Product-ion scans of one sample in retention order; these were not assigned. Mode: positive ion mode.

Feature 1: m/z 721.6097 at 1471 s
m/z	abundance
603.4419	100
469.2553	84
351.1899	26
216.9859	8
703.6819	3

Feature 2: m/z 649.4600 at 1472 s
m/z	abundance
649.4672	100
442.2962	18
441.2932	8
592.4011	6
443.2997	5
348.1813	5
347.1780	4
593.4050	3
386.2333	2
404.2446	2
147.1174	1
385.2305	1
403.2408	1
189.1642	1
349.1845	1

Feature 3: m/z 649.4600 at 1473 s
m/z	abundance
442.3698	100
441.4099	49
592.4885	38
386.3770	9
591.6678	7
385.3540	7
443.3633	6
348.4320	4
593.4701	4
536.3903	3

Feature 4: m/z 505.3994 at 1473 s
m/z	abundance
497.0803	100
487.4516	99
488.3565	85
253.0827	55
447.1296	46
417.2051	43
445.1540	26
469.4355	22
461.3301	22
387.2881	16
459.2920	16
489.3680	13
406.9437	12
307.2374	12
384.3329	12
357.2771	11
405.3211	11
484.4029	11
235.0551	11
393.2220	10
385.3845	10
443.2368	10

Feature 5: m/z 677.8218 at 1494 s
m/z	abundance
661.5012	100
659.6658	66
660.8780	42
642.7968	30
341.3327	13
617.4534	11
619.4701	9
647.8267	7
291.2197	7
593.2039	6
592.2465	6
620.4631	3
265.3343	3
618.3584	3
547.3166	3
667.9182	3
604.3527	3
589.4344	3
264.2757	3
573.4283	2
669.4633	2
535.4248	2

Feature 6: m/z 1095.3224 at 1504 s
m/z	abundance
1078.9324	100
1077.8063	74
1076.9425	40
1038.2542	36
1011.5237	29
1036.7838	26
1076.1727	26
1052.8334	23
1035.7258	22
1079.9927	22
922.9402	20
885.4106	20
1061.7311	19
879.7377	15
964.6114	15
751.5257	14
624.1042	13
866.8565	12
978.7231	12
1050.0288	11
1040.3643	11
707.4338	10

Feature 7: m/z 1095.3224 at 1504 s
m/z	abundance
1077.7170	100
827.3243	78
334.6526	76
648.1178	76
637.7583	75
252.8396	73
371.8557	69
561.0870	68
162.0095	67
731.7257	66
853.0971	65
222.1795	65
1021.8717	64
102.8744	62

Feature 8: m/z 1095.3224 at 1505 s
m/z	abundance
1077.7133	100
1075.9634	30
1078.8369	18
1010.6418	15
895.2946	13
1007.8883	12
1035.9889	12
838.9565	11
817.3939	11
1033.2379	10
1012.1498	9
1038.2449	9
1037.1239	8
1065.4700	7
1035.3212	7
786.6940	7
1074.9718	7
892.8531	7
768.7802	6
750.6547	6
957.8283	6
1005.9517	6

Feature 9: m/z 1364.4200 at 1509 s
m/z	abundance
1346.0070	100
1347.1099	71
1301.8593	52
1328.6851	52
1304.2516	36
1040.9785	32
1306.9493	28
1282.8960	22
1279.0801	21
1018.3405	20
1326.7080	19
1299.5588	18
973.7192	17
1304.9878	15
1245.9070	14
1300.8485	13
1318.1167	13
1124.7145	13
1291.1410	12
799.7241	12
1248.1747	11
1190.1829	11

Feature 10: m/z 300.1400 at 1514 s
m/z	abundance
283.1643	100
240.9986	38
282.2509	32
240.1583	21
215.7548	15
208.1164	11
256.0882	10
194.1672	10
137.1003	9
291.0603	8
215.1328	7
242.2889	7
268.3145	7
188.2222	7
169.1349	6
212.8052	6
253.0661	5

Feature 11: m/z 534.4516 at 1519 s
m/z	abundance
534.4587	100
517.2925	26
516.3881	24
476.2617	10
477.1563	7
474.5003	6
186.1015	6
499.1562	5
525.3405	5
526.1066	5
475.4693	4
450.1016	4
449.0955	4
498.1384	3
518.0381	3
491.0987	3
436.4719	3
473.6911	3
239.1310	2
419.0697	2
452.2797	2
439.2294	2

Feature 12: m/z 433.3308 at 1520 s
m/z	abundance
275.0618	100
289.0785	90
141.0760	72
127.0942	72
85.0809	48
293.1523	28
99.0939	23
307.2463	20
416.2072	19
149.0202	17
415.2925	11
374.9083	6
320.8546	5
397.2161	4
373.3483	4
322.9080	3
287.2052	3
414.6572	2
377.2287	2
345.1427	2
349.1779	2

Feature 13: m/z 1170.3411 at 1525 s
m/z	abundance
1152.9366	100
1134.6926	52
1110.8600	47
1125.6624	22
1113.8589	21
1135.9451	20
1114.8428	18
946.2777	16
1123.4703	15
832.6412	14
1117.8154	14
1071.6146	13
1082.6912	11
262.2887	11
1096.0002	9
822.9986	9
862.9384	8
1106.9897	8
1002.7514	8
1034.7207	6
1052.0267	6
1016.9130	4

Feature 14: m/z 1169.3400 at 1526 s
m/z	abundance
1151.1472	100
1113.8346	51
1152.1030	28
1132.8063	24
1150.1582	23
1029.9611	18
1125.2419	17
680.7717	15
1027.0481	15
1109.7385	13
813.6626	12
873.5673	11
1084.4341	11
1140.6421	10
1100.8037	9
1146.6986	9
1044.0043	8
646.4436	8
1057.9996	8
835.8633	8
812.5770	7
1149.0389	6

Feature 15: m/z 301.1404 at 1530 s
m/z	abundance
240.2769	100
283.2859	26
284.2170	17
245.1311	12
243.0088	10
241.1169	7

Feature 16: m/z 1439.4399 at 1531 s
m/z	abundance
1421.1500	100
1422.0253	85
1323.5247	61
1379.6714	53
1325.9803	50
1123.7750	43
1372.2041	42
1400.2301	32
767.7213	31
1431.4479	31
1372.8480	31
1381.5398	30
1181.7070	29
1072.9880	29
1403.2500	28
1127.6299	27
1353.9241	26
1386.9719	25
1401.0399	25
1070.0204	25
1106.6146	24
1138.8267	24

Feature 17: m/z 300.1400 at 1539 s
m/z	abundance
283.2066	100
282.2089	59
182.0358	31
243.0528	21
241.2361	19
239.0406	19
272.3154	18
198.0640	17
71.9133	15
200.1420	14
259.1986	13
200.9024	7
245.2779	6
258.1050	6
210.9817	6
218.2692	5
147.0334	4
158.0697	4

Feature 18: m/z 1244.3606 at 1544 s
m/z	abundance
1226.9659	100
1228.0319	88
1185.8541	20
1192.9088	14
1194.9451	14
794.0184	13
1214.8101	13
1115.7144	10
971.0725	9
1025.4653	9
407.3133	9
1129.6323	8
897.5450	6
830.0331	5
1169.1177	5
710.6817	5
1159.9530	4
918.9628	4
509.3405	4
1208.9673	4
1184.0640	4
1199.5338	3

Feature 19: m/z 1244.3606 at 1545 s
m/z	abundance
1226.9110	100
1225.8588	78
1234.9542	15
1154.5525	14
1213.9363	12
1227.9148	10
1090.7292	10
978.1212	9
1183.7339	7
1198.9819	7
612.9595	7
797.5577	6
1197.2218	6
1181.6552	6
1208.7479	6
1112.8422	6
1187.1183	5
1209.9072	4
1031.4895	4
1186.2230	4
647.5245	4
986.8713	3

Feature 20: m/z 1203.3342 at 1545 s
m/z	abundance
281.0508	100
221.0842	95
149.0448	69
341.0173	58
225.0429	54
355.0698	53
299.0626	44
359.0281	41
207.0323	31
285.0087	30
147.0658	28
342.0184	26
266.9992	24
282.0509	23
356.0690	23
343.0174	20
222.0853	17
239.0945	16
415.0344	16
283.0484	15
429.0903	13
357.0636	11

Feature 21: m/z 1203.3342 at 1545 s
m/z	abundance
221.0843	100
281.0511	96
341.0179	84
355.0706	73
149.0448	72
225.0433	53
299.0616	51
359.0290	37
147.0657	34
207.0327	29
356.0700	28
282.0508	27
285.0107	26
415.0375	24
342.0192	23
266.9987	22
239.0954	21
222.0846	19
360.0272	17
326.9657	14
400.9852	13
300.0623	12

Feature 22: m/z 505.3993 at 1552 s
m/z	abundance
253.0636	100
487.3352	96
488.2938	71
447.1165	49
497.0231	49
445.3521	42
281.1372	36
283.0521	28
449.3714	21
282.0301	19
469.1727	17
386.1967	15
418.1598	14
417.1450	14
464.1782	14
300.0512	13
446.1566	13
429.8734	12
420.1709	12
447.8767	11
390.1487	11
269.1436	11

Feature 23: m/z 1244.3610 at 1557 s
m/z	abundance
1226.9342	100
1227.9379	53
655.8777	36
441.7276	26
354.1452	26
369.2097	26
973.5153	25
229.0836	25
224.1848	25
677.7565	24
883.7398	24
901.0920	23
685.9871	23
1196.0791	23
159.9929	23
181.7980	23
194.9632	21

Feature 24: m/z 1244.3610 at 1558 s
m/z	abundance
1226.9281	100
1227.8754	63
1187.3434	13
1185.4567	11
1209.1562	10
1209.7788	9
1159.7423	8
1113.0206	6
1160.5081	6
1184.3297	5
882.7185	5
613.7589	5
871.6359	5
1192.6644	4
1207.8893	4
1171.1506	4
1199.8933	4
811.5453	4
920.0205	4
910.4871	4
1145.3090	4
993.7324	4

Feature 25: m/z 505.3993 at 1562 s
m/z	abundance
283.0062	100
281.0352	76
487.4179	66
253.0606	64
496.8214	63
417.1195	55
282.0434	47
488.4272	44
445.3106	36
447.2128	33
284.0029	24
497.5674	17
223.1344	16
300.8026	16
446.2728	15
467.2329	14
343.0352	13
341.2080	13
269.1239	12
470.4257	9
221.0851	9
376.6830	9

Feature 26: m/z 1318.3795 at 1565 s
m/z	abundance
1301.2313	100
1259.7334	54
1040.6465	47
977.3517	42
1257.7328	31
1265.1259	28
1283.0859	22
1267.9515	20
1155.7407	20
1274.1033	17

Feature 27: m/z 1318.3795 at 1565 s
m/z	abundance
1286.1051	100
1278.3477	95
1096.5366	89
892.9005	58
1200.4058	45
938.0008	45
1222.6649	43
1288.3136	41
1282.9985	38
936.8517	38
1284.3365	35
1271.1455	29
1186.0581	23
1233.1462	12

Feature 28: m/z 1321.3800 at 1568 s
m/z	abundance
1303.0381	100
1303.9486	82
1294.8881	59
990.7379	56
1047.0337	34
970.5885	27
1130.1086	25
1285.0227	21
1215.7429	18
899.4971	15

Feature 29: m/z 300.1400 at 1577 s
m/z	abundance
300.1436	100
282.2447	31
283.2633	17
231.9985	4
178.1248	2
218.1650	2
251.0218	2
170.9634	2
240.0503	2
270.1867	2
264.2056	1
256.1102	1

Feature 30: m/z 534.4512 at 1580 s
m/z	abundance
516.4713	100
517.4007	88
525.5733	40
476.2522	40
186.0991	39
477.2820	38
474.3139	35
449.3299	27
475.1843	27
499.1305	21
492.3893	16
450.1999	13
490.2534	13
498.3778	12
453.4990	12
346.8020	11
528.7518	11
298.0825	11
290.1509	11
291.2152	11
526.3458	11
452.4379	10

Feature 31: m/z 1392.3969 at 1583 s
m/z	abundance
1332.7957	100
713.3625	99
1374.3130	84
1376.1304	57
1375.2004	39
1056.6965	36
1043.9395	29
1345.0929	29
1327.0240	24
1350.1744	20

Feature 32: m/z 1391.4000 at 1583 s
m/z	abundance
1373.9183	100
1375.2992	77
1296.2633	36
1325.9921	34
1356.0797	32
1361.7134	31
937.9854	25
1357.0312	23
1327.8203	19
883.8400	15
1181.1998	15
1192.1805	15
1355.0321	15
1335.1664	14
1371.9437	13
1339.9673	11
1341.8815	11
1362.4049	11
628.7854	10
1338.1064	9
1035.2930	9
525.4430	8

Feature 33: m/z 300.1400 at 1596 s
m/z	abundance
283.2954	100
282.2500	84
170.2177	19
242.2251	16
240.1146	15
241.1579	12
140.1238	12
281.2665	9
110.0102	8
181.1654	8
97.1140	8
99.0679	7
239.1080	7
258.1974	6
255.0434	6
269.2923	6
82.9961	6
81.0202	4
258.9780	3
93.1164	3
123.0798	3

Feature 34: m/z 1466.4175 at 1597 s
m/z	abundance
1450.1624	100
994.3932	90
1332.8864	89
1432.0868	75
702.4662	67
1222.7745	56
1078.6940	49
1410.0005	42
1399.3678	38
1330.0724	32
1141.9506	30
1407.0453	23
976.0243	23
1382.1182	19
1403.2321	12
1403.9482	12
1359.0748	11

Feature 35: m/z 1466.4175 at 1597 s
m/z	abundance
1373.6653	100
1447.9371	99
1451.0580	56
1463.9816	33
1406.0577	27
1394.2832	18
1447.0150	17

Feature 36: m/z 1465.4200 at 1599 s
m/z	abundance
1446.0942	100
1405.1277	88
1428.7666	62
1446.8658	56
1430.4802	42
1447.6914	38
1436.9834	35
1218.8132	34
1407.1532	33
1449.1068	31
584.2837	31
1410.1738	26
699.2769	26
1380.8867	25
1408.9327	23
1423.2712	20
1038.3920	20
1395.9794	19
1432.9702	19
1003.5608	18
1226.9701	17
1331.2318	17

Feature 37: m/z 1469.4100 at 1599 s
m/z	abundance
1450.4846	100
1426.9727	56
1409.7947	48
933.7815	41
1451.1802	40
1435.5938	37
1217.4791	35
1452.0671	31
928.8970	30
1398.7646	27
931.3485	26
1408.7942	22
1100.9636	22
1180.0485	19
1416.9768	18
427.7144	18
1024.7986	16
1353.8605	14
1402.6407	13
907.7141	10

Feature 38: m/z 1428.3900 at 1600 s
m/z	abundance
428.9994	100
354.9967	100
430.9960	92
430.0152	68
357.0170	62
356.0405	60
504.0889	49
340.9448	45
504.9667	43
503.0356	42
341.9323	24
343.0720	23
324.9378	23
326.9930	21
432.0090	21
326.0016	20
506.0566	18
358.0205	16
359.0387	16
1411.0631	16
1410.1343	13
416.9411	12

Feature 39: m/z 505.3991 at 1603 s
m/z	abundance
505.3922	100
253.0160	62
487.2739	57
488.3476	41
283.0722	40
417.0971	34
496.7662	33
281.0189	20
447.2093	16
497.4016	15
445.0108	12
282.0444	11
221.1917	8
404.9514	8
420.2269	7
343.0361	7
428.1681	6
386.9035	6
269.0463	6
375.2850	6
421.0720	6
489.2750	6

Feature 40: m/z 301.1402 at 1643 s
m/z	abundance
240.2488	100
283.2809	14
245.1229	14
219.1256	13
284.1775	8
241.1957	7
257.2214	6
227.2098	5
132.9282	4

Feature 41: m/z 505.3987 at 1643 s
m/z	abundance
253.0757	100
487.3470	79
488.3550	75
497.2974	37
447.3187	25
267.0076	21
445.2552	21
417.2200	16
470.4577	16
320.8753	16
281.1331	15
469.4512	15
446.2763	12
283.2438	12
495.9852	11
387.1967	11
421.1009	10
433.3445	8
271.1256	8
418.0213	8
268.9560	8
284.0552	8

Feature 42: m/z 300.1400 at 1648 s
m/z	abundance
283.1903	100
282.2411	86
240.1528	31
241.1811	27
179.1045	18
244.2390	16
265.1876	15
245.0397	15
258.2538	14
200.0093	12
208.0069	10
185.1832	10
225.2751	10
157.9619	9
256.1218	9
193.1555	9
254.2618	9
156.0950	8
270.1064	5
273.0637	5
242.1480	5
232.2186	5

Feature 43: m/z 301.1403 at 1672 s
m/z	abundance
240.2564	100
283.2932	26
245.0957	8
259.2243	8
124.8816	5
284.2596	5
242.2812	5
273.2098	4
137.0029	4
171.0019	4
212.9560	4
191.1912	3

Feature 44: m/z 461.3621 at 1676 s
m/z	abundance
289.1678	100
303.0537	91
141.1132	85
155.0985	67
85.0984	47
99.0867	43
307.1673	40
321.2342	33
149.0448	12
113.1055	8
443.3168	7
403.2749	4
401.1796	4
167.0340	3
97.1360	2

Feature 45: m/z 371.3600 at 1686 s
m/z	abundance
371.3581	100
135.1167	2
148.1205	2
216.1826	2
258.2306	2
260.2453	2
162.1359	2
147.1169	2
244.2138	2
261.2482	2
245.2159	1
161.1327	1
95.0853	1
109.1011	1
204.1826	1
150.1364	1
289.2811	1
217.1853	1
230.1983	1
136.1196	1
202.1670	1
259.2315	1

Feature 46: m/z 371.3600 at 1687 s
m/z	abundance
244.1985	100
259.1890	64
245.1993	63
260.2127	60
258.2224	54
234.1809	53
288.2643	52
204.2491	52
162.1236	47
136.0672	47
289.3145	46
135.1000	45
230.2000	45
190.1489	44
274.2573	42
149.1109	40
163.1443	38
148.0827	38
161.1249	36
261.2096	35
203.1771	35
216.1469	34

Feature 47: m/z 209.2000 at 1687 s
m/z	abundance
148.9974	100
190.9415	90
166.9838	67
182.1750	49
139.1666	33
152.1607	4
163.1754	3
168.1476	2

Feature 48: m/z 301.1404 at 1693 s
m/z	abundance
301.1421	100
240.3008	13
283.1739	2
245.1606	2
243.1112	1
158.9232	1
189.1694	1
173.2219	1
255.2839	1
241.1882	1

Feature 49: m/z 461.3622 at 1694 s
m/z	abundance
289.0712	100
303.1072	88
141.1360	78
155.0981	68
99.0840	42
307.1617	37
321.1925	31
443.3451	9
149.0912	8
83.1108	6
403.1980	4
167.1247	4
401.1744	4
444.3700	2

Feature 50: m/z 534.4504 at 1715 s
m/z	abundance
517.2874	100
516.2803	88
475.2082	42
477.1375	31
476.2151	25
186.0667	17
499.0416	16
449.3656	14
525.2150	14
419.2591	13
493.1620	11
474.1266	10
437.0091	10
257.3050	9
473.1256	8
458.4784	8
415.3602	8
416.1588	8
430.0852	8
395.3640	8
417.1802	8
525.8752	7

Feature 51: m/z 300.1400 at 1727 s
m/z	abundance
283.2202	100
282.2645	83
240.1242	32
241.0897	29
245.1592	18
211.2230	18
265.0965	17
81.0561	16
171.1399	13
253.3116	8
255.8282	7
231.9214	7
107.0810	7
252.1224	6
264.1293	5
176.0919	5
233.0305	4
216.1179	4
254.2643	4
242.0244	4
186.0745	3
224.1522	3

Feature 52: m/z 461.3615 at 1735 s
m/z	abundance
289.0412	100
141.0732	82
303.1179	71
155.0939	61
307.1914	41
99.0717	39
85.0493	36
321.1393	29
148.9850	11
443.2376	8
83.0804	7
403.1657	7
302.2471	6
401.0757	6
113.1313	5
444.2845	3
375.9744	3
452.9733	3
343.0338	3
166.9850	2
97.1170	2

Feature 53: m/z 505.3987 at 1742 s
m/z	abundance
496.9754	100
487.4348	95
488.2550	76
447.1983	48
253.0192	29
445.7643	20
357.1298	20
197.0410	18
444.8106	16
470.1997	14
351.3019	14
463.2345	14
489.0991	13
469.3247	13
417.3293	12
420.1263	12
420.8278	12
281.3104	11
155.0844	10
386.3396	10
389.1661	10
464.3436	9

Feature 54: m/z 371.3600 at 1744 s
m/z	abundance
244.1955	100
258.1857	65
260.2253	51
288.2630	47
259.2138	45
274.2503	44
216.1512	43
204.1886	42
162.1030	39
245.2119	39
230.1619	37
234.1894	36
190.1443	35
243.2389	34
161.1499	33
203.1964	31
136.1687	31
149.1339	30
176.1423	30
135.1783	28
147.1295	28
289.2538	27

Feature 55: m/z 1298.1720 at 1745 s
m/z	abundance
1279.0142	100
1281.0557	58
1280.0740	41
1282.0530	36
1262.9429	26
1253.0608	17
673.6644	16
1267.0077	15
1239.8346	13
1241.2743	12

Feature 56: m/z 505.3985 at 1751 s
m/z	abundance
505.3949	100
488.2051	58
497.2535	48
487.2959	41
445.2964	17
253.0332	15
447.1176	15
417.0701	10
470.2843	9
447.8547	9
421.2190	8
489.0883	7
221.1989	6
496.2574	6
283.0860	6
446.2145	6
335.0452	5
269.1081	5
389.0701	5
354.8929	4
271.0029	4
387.1657	4

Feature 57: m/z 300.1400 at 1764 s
m/z	abundance
283.2981	100
240.1673	65
226.9130	28
244.1413	27
245.1673	26
258.1912	21
282.2298	20
225.2528	19
281.2674	17
212.1798	15
178.1914	13
93.0965	13
243.1645	10
133.1761	10
237.2530	8
171.0447	7
247.1457	7
259.0523	7
239.1148	6
214.9669	5
284.0804	5
262.0446	4

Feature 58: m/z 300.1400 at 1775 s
m/z	abundance
283.1754	100
245.1032	44
256.0780	35
282.3106	32
240.2654	23
265.1835	22
215.1526	9
165.1553	9
185.1166	8
113.0708	7
240.9234	6
273.1671	6
135.1262	6
154.0592	5
255.1689	5
225.1959	4

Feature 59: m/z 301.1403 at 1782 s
m/z	abundance
301.1452	100
301.2006	1

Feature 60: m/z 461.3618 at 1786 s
m/z	abundance
289.0644	100
303.1822	81
155.1137	60
99.0915	44
307.2863	39
321.2890	29
149.0691	11
403.1243	9
113.1227	7
443.3185	6
401.2233	5
301.0921	3
343.2500	3
287.3468	3
345.2980	3
167.1247	2

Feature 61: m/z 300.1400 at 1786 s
m/z	abundance
283.2448	100
240.1986	40
245.1441	34
265.1743	23
168.1100	23
202.0789	19
128.1149	17
264.2115	17
254.2032	16
161.1942	12
131.0425	11
171.0626	10
150.1535	9
166.8985	8
259.1182	7
199.1847	7
137.1776	7
217.9876	6
258.1513	6
223.2110	4

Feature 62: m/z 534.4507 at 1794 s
m/z	abundance
517.2709	100
516.5507	77
474.3300	70
475.2176	68
476.2517	52
477.2668	45
186.0412	40
499.3073	38
525.5441	37
415.1277	37
417.1901	28
419.0584	28
448.9905	26
256.2871	24
478.2524	22
377.3392	20
493.1301	18
348.2578	18
307.0703	17
489.3158	17
418.0655	17
265.7101	15

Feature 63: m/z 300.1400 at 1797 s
m/z	abundance
283.2318	100
282.1949	61
242.1539	60
245.0494	42
175.1219	16
268.1172	15
254.2578	15
201.8726	15
148.1749	15
198.2193	14
170.9815	10
230.0469	9
181.7906	8
223.0395	7
242.8597	6
199.2165	6

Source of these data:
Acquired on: LTQ Velos ETD
Sample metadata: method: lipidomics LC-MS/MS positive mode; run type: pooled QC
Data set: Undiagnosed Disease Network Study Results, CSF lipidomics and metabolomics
